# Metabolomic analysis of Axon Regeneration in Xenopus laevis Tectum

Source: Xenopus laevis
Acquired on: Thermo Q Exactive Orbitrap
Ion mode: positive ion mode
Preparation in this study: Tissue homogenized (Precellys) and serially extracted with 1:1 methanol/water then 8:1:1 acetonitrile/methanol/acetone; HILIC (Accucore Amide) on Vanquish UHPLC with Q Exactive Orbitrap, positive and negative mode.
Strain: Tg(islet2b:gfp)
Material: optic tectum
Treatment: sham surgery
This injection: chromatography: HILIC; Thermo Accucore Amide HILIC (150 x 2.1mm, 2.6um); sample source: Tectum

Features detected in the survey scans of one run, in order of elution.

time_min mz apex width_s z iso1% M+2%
2.42 75.1003 4.6e5 6 - - -
2.42 195.1486 4.6e5 5 - - -
2.42 608.3829 4.4e5 4 - - -
2.42 543.2465 4.4e5 5 - - -
2.42 437.2340 4.3e5 4 - - -
2.42 146.9799 4.3e5 7 - - -
2.42 354.4080 4.2e5 5 - - -
2.42 421.3157 4.2e5 6 - - -
2.42 449.2856 4.2e5 4 - - -
2.42 103.0948 4.2e5 5 - - -
2.42 527.2728 4.2e5 5 - - -
2.42 268.2108 4.2e5 5 - - -
2.42 497.2338 4.1e5 4 - - -
2.42 258.2782 4.0e5 4 - - -
2.42 255.1558 3.9e5 5 - - -
2.42 123.0789 3.9e5 5 - - -
2.42 302.2832 3.8e5 5 - - -
2.42 340.3198 3.8e5 5 - - -
2.42 537.3378 3.8e5 5 1 15 -
2.42 114.1276 3.8e5 4 - - -
2.42 280.2990 3.7e5 5 - - -
2.42 742.4475 3.7e5 5 1 38 -
2.42 362.2463 3.6e5 4 - - -
2.42 144.1379 3.6e5 7 - - -
2.42 155.1174 3.5e5 5 - - -
2.42 166.0718 3.5e5 5 - - -
2.42 140.0678 3.5e5 8 - - -
2.42 371.0908 3.5e5 5 - - -
2.42 338.2595 3.5e5 4 - - -
2.42 675.3247 3.5e5 4 1 36 -
2.42 160.1327 3.4e5 5 - - -
2.42 228.2315 3.4e5 5 - - -
2.42 155.1440 3.4e5 7 - - -
2.42 372.2576 3.4e5 5 - - -
2.42 222.1692 3.3e5 5 - - -
2.42 696.4352 3.2e5 5 1 32 -
2.42 168.0649 3.2e5 7 - - -
2.42 121.9743 3.2e5 5 - - -
2.42 254.2833 3.2e5 9 - - -
2.42 425.2856 3.2e5 7 - - -
2.42 405.2595 3.2e5 5 - - -
2.42 400.3041 3.2e5 5 - - -
2.42 483.2465 3.2e5 5 - - -
2.42 188.1639 3.1e5 7 - - -
2.42 460.2674 3.1e5 6 - - -
2.42 465.2598 3.1e5 7 - - -
2.42 472.3615 3.0e5 5 - - -
2.42 752.5125 3.0e5 4 - - -
2.42 172.9792 3.0e5 5 - - -
2.42 719.3509 3.0e5 5 1 41 -
2.42 90.9769 2.9e5 5 - - -
2.42 541.2605 2.9e5 4 - - -
2.42 685.3899 2.9e5 5 1 55 -
2.42 214.2158 2.9e5 7 - - -
2.42 652.4087 2.9e5 4 1 39 -
2.42 148.0963 2.9e5 8 - - -
2.42 250.2004 2.8e5 5 - - -
2.42 272.2937 2.8e5 6 - - -
2.42 244.1899 2.8e5 6 - - -
2.42 71.0820 2.8e5 5 - - -
2.42 240.9663 2.7e5 5 - - -
2.42 387.0858 2.7e5 5 - - -
2.42 434.2652 2.7e5 5 - - -
2.42 334.2858 2.7e5 6 - - -
2.42 301.0741 2.7e5 6 - - -
2.42 181.1330 2.7e5 4 - - -
2.42 786.4737 2.7e5 5 - - -
2.42 202.1795 2.7e5 7 - - -
2.42 242.2469 2.6e5 6 - - -
2.42 155.1538 2.6e5 4 - - -
2.42 729.4164 2.6e5 5 - - -
2.42 165.1381 2.5e5 5 - - -
2.42 116.1433 2.5e5 4 - - -
2.42 102.0551 2.4e5 5 - - -
2.42 330.2261 2.4e5 5 - - -
2.42 571.2990 2.4e5 5 - - -
2.42 156.0416 2.4e5 13 - - -
2.42 625.3901 2.3e5 4 - - -
2.42 376.3560 2.3e5 4 - - -
2.42 97.0762 2.3e5 5 - - -
2.42 193.1330 2.3e5 5 - - -
2.42 117.1022 2.3e5 4 - - -
2.42 141.1018 2.3e5 6 - - -
2.42 104.9924 2.3e5 5 - - -
2.42 414.2137 2.3e5 4 - - -
2.42 252.1432 2.2e5 5 - - -
2.42 174.1483 2.2e5 7 - - -
2.42 200.2366 2.2e5 5 - - -
2.42 183.1486 2.2e5 7 - - -
2.42 129.1384 2.1e5 5 - - -
2.42 342.1005 2.1e5 5 - - -
2.42 536.6109 2.1e5 6 - - -
2.42 481.2600 2.1e5 4 - - -
2.42 230.2471 2.1e5 10 - - -
2.42 150.1273 2.1e5 6 - - -
2.42 91.0535 2.1e5 5 - - -
2.42 220.0896 2.1e5 8 - - -
2.42 495.0884 2.0e5 5 - - -
2.42 398.2399 2.0e5 7 - - -
2.42 499.2204 2.0e5 5 - - -
2.42 122.0963 2.0e5 7 - - -
2.42 190.0856 2.0e5 9 - - -
2.42 159.1123 2.0e5 8 - - -
2.42 173.1069 2.0e5 5 - - -
2.42 416.2837 2.0e5 4 - - -
2.42 115.1229 2.0e5 4 - - -
2.42 340.3562 1.9e5 4 - - -
2.42 439.2206 1.9e5 8 - - -
2.42 525.2862 1.9e5 5 - - -
2.42 449.3470 1.9e5 6 - - -
2.42 405.0519 1.9e5 5 - - -
2.42 763.3771 1.9e5 6 - - -
2.42 289.1400 1.8e5 8 - - -
2.42 629.3123 1.8e5 5 - - -
2.42 585.2860 1.8e5 8 - - -
2.42 134.0960 1.8e5 5 - - -
2.42 615.3246 1.8e5 4 - - -
2.42 438.3771 1.8e5 5 - - -
2.42 276.2678 1.8e5 5 - - -
2.42 482.4031 1.7e5 5 - - -
2.42 342.2627 1.7e5 7 - - -
2.42 362.3037 1.7e5 6 - - -
2.42 129.1020 1.7e5 4 - - -
2.42 148.9930 1.7e5 5 - - -
2.42 212.2001 1.7e5 8 - - -
2.42 581.3637 1.6e5 5 - - -
2.42 599.3876 1.6e5 5 - - -
2.42 424.3616 1.6e5 6 - - -
2.42 190.1067 1.6e5 6 - - -
2.42 468.3879 1.6e5 5 - - -
2.42 158.9636 1.6e5 7 - - -
2.42 796.5386 1.6e5 5 - - -
2.42 283.1741 1.6e5 5 - - -
2.42 328.3197 1.6e5 9 - - -
2.42 101.1075 1.6e5 5 - - -
2.42 659.3500 1.5e5 5 - - -
2.42 516.3875 1.5e5 5 - - -
2.42 286.3093 1.5e5 8 - - -
2.42 428.3353 1.5e5 8 - - -
2.42 429.3710 1.5e5 8 - - -
2.42 105.1041 1.4e5 5 - - -
2.42 480.2881 1.4e5 6 - - -
2.42 339.2629 1.4e5 5 - - -
2.42 506.3228 1.4e5 5 - - -
2.42 340.2567 1.3e5 7 - - -
2.42 614.4817 1.3e5 5 - - -
2.42 773.4423 1.3e5 6 - - -
2.42 526.4294 1.3e5 5 - - -
2.42 310.2726 1.3e5 8 - - -
2.42 545.2437 1.3e5 8 - - -
2.42 370.3666 1.3e5 4 - - -
2.42 136.1117 1.2e5 13 - - -
2.42 550.3486 1.2e5 8 - - -
2.42 560.4134 1.2e5 6 - - -
2.42 512.4139 1.2e5 5 - - -
2.42 443.3327 1.1e5 5 - - -
2.42 286.2728 1.1e5 8 - - -
2.42 452.3199 1.1e5 5 - - -
2.42 455.1944 1.1e5 13 - - -
2.42 390.3350 1.1e5 5 - - -
2.42 529.2695 1.1e5 5 - - -
2.42 740.4602 1.1e5 5 - - -
2.42 570.4553 1.1e5 5 - - -
2.42 389.2494 1.1e5 5 - - -
2.42 556.4397 1.0e5 7 - - -
2.44 87.0920 5.1e5 4 - - -
2.44 121.0161 3.1e5 3 - - -
2.44 240.2677 1.3e5 9 - - -
2.44 550.6262 1.0e5 9 - - -
2.49 125.1071 1.4e6 6 - - -
2.49 217.1039 1.2e6 6 - - -
2.49 324.1498 1.1e6 4 1 24 -
2.49 273.1661 9.6e5 6 - - -
2.49 312.3611 9.1e5 6 - - -
2.49 141.1381 7.1e5 6 - - -
2.49 348.3247 6.7e5 6 1 21 -
2.49 284.2057 6.6e5 6 - - -
2.49 132.0028 6.3e5 6 - - -
2.49 301.3282 6.3e5 6 - - -
2.49 118.1225 6.0e5 5 - - -
2.49 462.3478 5.9e5 5 - - -
2.49 132.1015 5.8e5 5 - - -
2.49 130.1587 5.5e5 6 - - -
2.49 270.2780 5.4e5 6 - - -
2.49 240.1796 5.3e5 4 - - -
2.49 198.0970 5.3e5 4 - - -
2.49 208.1172 5.2e5 4 - - -
2.49 137.0450 4.7e5 4 - - -
2.49 272.2573 4.7e5 6 - - -
2.49 116.1069 4.4e5 5 - - -
2.49 285.2890 4.2e5 5 - - -
2.49 336.2358 4.0e5 5 - - -
2.49 195.1220 4.0e5 4 - - -
2.49 354.4079 3.9e5 6 - - -
2.49 353.1843 3.8e5 4 - - -
2.49 271.2734 3.8e5 6 - - -
2.49 133.0757 3.8e5 4 - - -
2.49 299.3046 3.5e5 4 - - -
2.49 308.2419 3.5e5 6 - - -
2.49 359.2210 3.5e5 3 - - -
